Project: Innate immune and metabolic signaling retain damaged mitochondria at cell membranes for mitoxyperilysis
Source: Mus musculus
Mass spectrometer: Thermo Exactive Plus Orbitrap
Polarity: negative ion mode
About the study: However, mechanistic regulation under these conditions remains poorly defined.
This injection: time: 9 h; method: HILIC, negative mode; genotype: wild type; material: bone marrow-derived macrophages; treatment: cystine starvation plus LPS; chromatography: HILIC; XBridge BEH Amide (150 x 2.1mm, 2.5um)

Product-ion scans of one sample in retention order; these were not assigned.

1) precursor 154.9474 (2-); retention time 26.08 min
154.9474; I=999
172.9581; I=99
59.0132; I=49
72.9927; I=22
96.9695; I=22
78.9587; I=14
111.6937; I=11
84.0454; I=11
76.9697; I=11
87.2490; I=11
126.1631; I=10
123.7242; I=10
129.4164; I=10
83.0377; I=10
98.8764; I=9
170.7376; I=9
76.2247; I=9
68.4947; I=9
61.7312; I=8
80.4152; I=8
74.0909; I=8
59.4414; I=8
65.2582; I=7

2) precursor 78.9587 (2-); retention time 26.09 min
78.9587; I=999

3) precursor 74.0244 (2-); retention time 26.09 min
74.0244; I=999
57.9928; I=509
58.0054; I=127
59.0133; I=29

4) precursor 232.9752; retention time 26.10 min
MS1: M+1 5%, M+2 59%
59.0133; I=999
188.9857; I=73

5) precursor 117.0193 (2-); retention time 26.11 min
73.0291; I=999
117.0194; I=247
99.0087; I=105

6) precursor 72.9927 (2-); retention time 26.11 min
72.9927; I=999
89.7053; I=8
75.1724; I=8
54.9978; I=8
67.5724; I=7
56.6903; I=7
57.0943; I=7
53.8403; I=7

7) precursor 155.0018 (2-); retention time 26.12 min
172.9582; I=999
84.0452; I=206
111.0567; I=204
83.3508; I=163
78.9588; I=148
118.9074; I=143
128.0356; I=139
68.6277; I=134
75.0381; I=121
68.5945; I=110
53.9195; I=97

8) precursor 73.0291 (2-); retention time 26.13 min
73.0291; I=999
88.0549; I=10
66.7030; I=10
61.1921; I=9
69.4477; I=9
54.3683; I=8
52.3514; I=8
53.0200; I=8
55.6962; I=8
51.0283; I=8

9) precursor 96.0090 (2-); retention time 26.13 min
96.0091; I=999
77.9693; I=526
68.0137; I=477
52.0186; I=392
78.9587; I=107
50.0029; I=61
67.2810; I=52
59.2584; I=52
92.1721; I=42
56.3247; I=42
87.2289; I=42
53.0722; I=38
51.8793; I=35
55.8663; I=34

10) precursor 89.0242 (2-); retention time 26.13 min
59.0133; I=999
89.0242; I=756
60.9925; I=460
93.5482; I=51
75.2984; I=48
82.7587; I=45
95.7949; I=44
74.0011; I=43
106.5801; I=43
56.0701; I=41
100.7170; I=40
55.2957; I=39
52.2735; I=36
51.4355; I=35

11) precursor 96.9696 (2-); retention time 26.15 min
78.9587; I=999
96.9695; I=210

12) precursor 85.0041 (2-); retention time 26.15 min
85.0041; I=999
57.9929; I=112
89.0756; I=12
81.8235; I=11
90.0900; I=11
70.5234; I=9
67.5374; I=8

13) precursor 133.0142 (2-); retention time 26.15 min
115.0037; I=999
133.0143; I=475
71.0134; I=388
72.9927; I=101
89.0243; I=74

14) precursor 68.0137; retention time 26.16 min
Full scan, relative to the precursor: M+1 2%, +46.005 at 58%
68.0137; I=999
50.0029; I=559
65.9981; I=24

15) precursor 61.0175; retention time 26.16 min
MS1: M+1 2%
61.0175; I=999
60.9881; I=73
60.9925; I=32

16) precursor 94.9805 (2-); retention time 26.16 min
76.9697; I=999
94.9805; I=593
68.0137; I=34

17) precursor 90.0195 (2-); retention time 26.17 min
90.0196; I=999
108.9614; I=181
86.9235; I=179
79.3123; I=169
79.5038; I=168
69.1364; I=157
103.2818; I=156
102.3716; I=156
75.3568; I=153
50.4717; I=138
51.1449; I=137

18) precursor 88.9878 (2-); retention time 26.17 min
59.0133; I=999
60.9925; I=475
88.9879; I=372
107.0161; I=42
93.1919; I=40
98.5852; I=39
101.7253; I=38
76.4919; I=38
57.6401; I=37
54.6180; I=36
84.5171; I=35
65.7549; I=35
68.3417; I=35
54.7955; I=34
54.5518; I=33
50.8058; I=33

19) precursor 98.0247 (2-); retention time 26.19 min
98.0247; I=999
70.0294; I=7
102.3817; I=6
72.3463; I=6
100.7808; I=5

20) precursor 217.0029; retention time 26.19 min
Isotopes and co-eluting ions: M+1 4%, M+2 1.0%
59.0133; I=999
174.9925; I=480
217.0030; I=82
96.9694; I=35

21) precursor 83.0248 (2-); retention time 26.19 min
83.0248; I=999
65.0139; I=146
68.0011; I=50
65.9981; I=32
77.4075; I=21
94.1896; I=20
85.5759; I=20
72.3126; I=19
75.0017; I=18
73.7719; I=17
54.4883; I=16

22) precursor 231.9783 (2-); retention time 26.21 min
59.0133; I=999
187.9890; I=83

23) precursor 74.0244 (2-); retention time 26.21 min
74.0244; I=999
57.9929; I=451
76.6562; I=28
59.6702; I=23
50.1225; I=22
63.5823; I=22
61.1993; I=21
63.7722; I=21
63.5674; I=20
59.2627; I=20
63.8372; I=20

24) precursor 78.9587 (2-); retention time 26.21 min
78.9587; I=999

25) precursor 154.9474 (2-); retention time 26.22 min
154.9474; I=999
172.9582; I=78
59.0132; I=56
72.9927; I=19
84.0453; I=16
153.1458; I=12
145.1324; I=12
130.7926; I=12
90.5061; I=12
144.2670; I=11
96.9696; I=10
91.5832; I=10
166.2860; I=10
52.2446; I=10
58.8545; I=10
53.0886; I=9
85.1575; I=9
67.6046; I=9
90.8537; I=9
57.8079; I=8
64.9047; I=8
51.7606; I=8
50.7788; I=8

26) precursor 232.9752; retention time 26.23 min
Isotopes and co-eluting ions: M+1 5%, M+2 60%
59.0133; I=999
188.9856; I=64
214.9142; I=22

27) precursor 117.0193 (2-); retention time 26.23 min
73.0291; I=999
117.0194; I=249
99.0087; I=95

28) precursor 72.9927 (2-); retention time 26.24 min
72.9927; I=999
86.7205; I=9
80.6913; I=9

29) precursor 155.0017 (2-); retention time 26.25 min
172.9580; I=999
96.9696; I=285
111.0200; I=196
84.0452; I=194
128.0356; I=191
72.9927; I=173
108.8361; I=168
78.4384; I=167
107.9839; I=166
76.9696; I=161
98.1150; I=148
60.6153; I=146
73.3338; I=145
56.6982; I=141
56.7680; I=139
67.1446; I=137
60.5473; I=127

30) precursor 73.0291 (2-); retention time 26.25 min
73.0291; I=999
86.6785; I=9
65.7889; I=9
54.9214; I=8
67.2755; I=8
58.9333; I=8
55.7840; I=8
53.3997; I=8
51.5457; I=7

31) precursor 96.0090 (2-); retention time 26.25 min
96.0090; I=999
77.9693; I=432
68.0137; I=415
52.0185; I=312
78.9585; I=84
55.9962; I=51
90.3865; I=50
65.4730; I=50
107.6881; I=48
50.7437; I=48
112.7324; I=48
74.8497; I=46
94.4867; I=46
97.6233; I=45
58.2811; I=45
103.8009; I=44
74.0190; I=43
51.6032; I=42
50.3957; I=40

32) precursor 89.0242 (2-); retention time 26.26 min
59.0132; I=999
89.0242; I=626
60.9925; I=442
104.7420; I=74
61.2858; I=67
77.1669; I=60
109.6601; I=58
85.1776; I=55
104.6287; I=53
51.5773; I=53
54.0243; I=52
70.8490; I=52
53.4379; I=49

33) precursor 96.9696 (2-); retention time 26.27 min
78.9587; I=999
96.9696; I=206

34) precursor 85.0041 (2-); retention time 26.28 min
85.0041; I=999
57.9929; I=108
88.2937; I=11
69.2868; I=10
55.3205; I=9
89.3955; I=9
87.6912; I=9
88.0219; I=9
79.5671; I=9
68.4717; I=9
77.9533; I=9
56.5689; I=9
78.2250; I=9
88.0157; I=8
63.6773; I=8
61.5127; I=8
51.4108; I=8
51.4990; I=8

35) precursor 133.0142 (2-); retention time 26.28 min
115.0037; I=999
133.0143; I=434
71.0134; I=428
72.9927; I=82
89.0242; I=57

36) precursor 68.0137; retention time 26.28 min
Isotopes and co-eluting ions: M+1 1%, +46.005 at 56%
68.0137; I=999
50.0029; I=570
65.9980; I=28

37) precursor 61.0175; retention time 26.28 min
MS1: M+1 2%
61.0175; I=999
60.9881; I=65
60.9926; I=31

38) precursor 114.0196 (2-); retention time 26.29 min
96.0090; I=999
72.9927; I=169
52.0185; I=143
114.0198; I=108
116.4099; I=24
133.3015; I=22
117.9475; I=21

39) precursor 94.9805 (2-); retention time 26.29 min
76.9697; I=999
94.9805; I=546
68.0137; I=24

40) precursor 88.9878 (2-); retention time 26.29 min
59.0133; I=999
60.9926; I=455
88.9879; I=375
96.4496; I=43
69.4016; I=40
95.3293; I=40
65.7773; I=37
63.4438; I=36
65.9276; I=36
57.6749; I=35
78.9015; I=35

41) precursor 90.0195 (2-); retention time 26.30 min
90.0195; I=999
59.1603; I=159
93.3909; I=158
84.0640; I=149
83.8546; I=145
50.1177; I=143
72.2724; I=143
100.2385; I=139
84.6826; I=138
81.9910; I=134
72.4300; I=133
63.2480; I=132

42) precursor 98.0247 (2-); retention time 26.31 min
98.0247; I=999
111.9292; I=5
89.6264; I=5

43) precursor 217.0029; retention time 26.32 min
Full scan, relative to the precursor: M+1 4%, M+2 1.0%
59.0133; I=999
174.9925; I=384
217.0036; I=58
96.9696; I=27

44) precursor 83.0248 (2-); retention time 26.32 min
83.0248; I=999
65.0139; I=142
68.0011; I=39
91.6342; I=30
60.7039; I=23
91.0940; I=22
87.4889; I=22
102.4373; I=21
104.6801; I=20
55.6445; I=20
65.3889; I=20
93.2486; I=18
61.0263; I=18
65.7702; I=18

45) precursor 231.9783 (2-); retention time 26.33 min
59.0133; I=999
187.9886; I=67

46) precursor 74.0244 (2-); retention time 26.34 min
74.0244; I=999
57.9928; I=492
58.0054; I=146
82.4146; I=24
77.8296; I=24
66.6266; I=23
70.3097; I=22
70.8624; I=22
79.5110; I=22
77.8089; I=21
87.2649; I=21
88.9224; I=21
54.9333; I=19

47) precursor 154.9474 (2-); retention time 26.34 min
154.9474; I=999
59.0132; I=73
172.9582; I=60
84.0450; I=22
96.9696; I=18
72.9927; I=17
169.3646; I=12
152.8710; I=11
80.0147; I=11
123.7715; I=11
111.3639; I=11
98.0839; I=10
107.7879; I=10
77.6139; I=10
77.5925; I=10
55.5873; I=10
73.0422; I=9
102.8981; I=9
59.0820; I=9
67.1198; I=9
70.9872; I=9
64.1510; I=9
63.4500; I=9
62.3605; I=8
62.5056; I=8
58.0159; I=8

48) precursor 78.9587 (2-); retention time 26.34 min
78.9587; I=999

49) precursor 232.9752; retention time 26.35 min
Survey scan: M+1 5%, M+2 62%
59.0133; I=999
188.9856; I=66
214.9143; I=23

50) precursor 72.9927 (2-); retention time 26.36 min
72.9927; I=999
79.0815; I=10
50.2157; I=10
75.2654; I=9

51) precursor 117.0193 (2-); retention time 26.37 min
73.0291; I=999
117.0194; I=246
99.0087; I=98
